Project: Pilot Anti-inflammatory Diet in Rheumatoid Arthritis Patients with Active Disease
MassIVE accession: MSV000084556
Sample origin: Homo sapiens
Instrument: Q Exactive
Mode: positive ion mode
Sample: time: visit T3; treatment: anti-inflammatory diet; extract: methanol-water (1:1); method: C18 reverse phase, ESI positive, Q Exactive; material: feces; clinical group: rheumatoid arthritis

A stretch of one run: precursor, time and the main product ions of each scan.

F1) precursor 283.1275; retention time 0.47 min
70.066 (59); 74.061 (97); 84.081 (63); 110.072 (28); 129.102 (23); 136.062 (26); 136.076 (62); 165.054 (27); 182.081 (42); 283.132 (100)

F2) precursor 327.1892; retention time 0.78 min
70.066 (22); 84.081 (22); 86.097 (14); 110.072 (10); 112.087 (7); 182.129 (20); 209.128 (10); 210.123 (9); 226.208 (7); 327.192 (100)

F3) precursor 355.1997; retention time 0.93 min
64.996 (5); 70.066 (10); 84.081 (11); 86.097 (10); 110.072 (4); 129.102 (7); 136.076 (5); 310.183 (9); 316.886 (5); 355.196 (100)

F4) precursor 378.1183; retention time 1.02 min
60.962 (5); 70.066 (12); 72.082 (16); 84.045 (7); 84.082 (8); 86.097 (19); 151.941 (6); 172.116 (14); 217.137 (21); 378.119 (100)

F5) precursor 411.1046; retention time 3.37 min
70.066 (4); 83.086 (7); 84.081 (5); 86.097 (8); 110.072 (4); 120.080 (5); 126.092 (10); 366.393 (4); 393.270 (4); 411.105 (100)

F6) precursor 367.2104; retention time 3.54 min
55.055 (6); 81.070 (4); 83.086 (4); 84.082 (4); 116.012 (3); 119.087 (3); 125.084 (5); 126.092 (7); 310.180 (5); 367.209 (100)

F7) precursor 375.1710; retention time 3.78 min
107.086 (2); 126.091 (2); 134.096 (2); 148.073 (31); 176.107 (3); 202.084 (100); 208.097 (5); 250.143 (8); 327.168 (22); 375.173 (5)

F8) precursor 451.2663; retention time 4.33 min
81.070 (67); 91.055 (51); 95.086 (79); 109.102 (61); 123.056 (71); 133.101 (66); 141.066 (54); 307.151 (45); 349.237 (100); 373.233 (53)

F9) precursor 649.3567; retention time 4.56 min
148.073 (36); 190.084 (24); 202.084 (100); 281.162 (11); 313.152 (23); 315.168 (74); 325.153 (10); 327.167 (31); 492.243 (12); 617.328 (20)

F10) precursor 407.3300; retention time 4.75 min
95.086 (32); 107.086 (30); 119.086 (30); 145.101 (34); 173.132 (37); 177.164 (33); 187.148 (69); 201.164 (82); 205.159 (100); 407.326 (67)

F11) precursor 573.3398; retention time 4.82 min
146.058 (18); 148.074 (25); 202.084 (100); 229.979 (5); 281.161 (7); 315.168 (59); 327.167 (35); 573.344 (14)

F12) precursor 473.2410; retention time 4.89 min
80.948 (100); 82.946 (3); 137.046 (9); 437.264 (17); 473.241 (8)
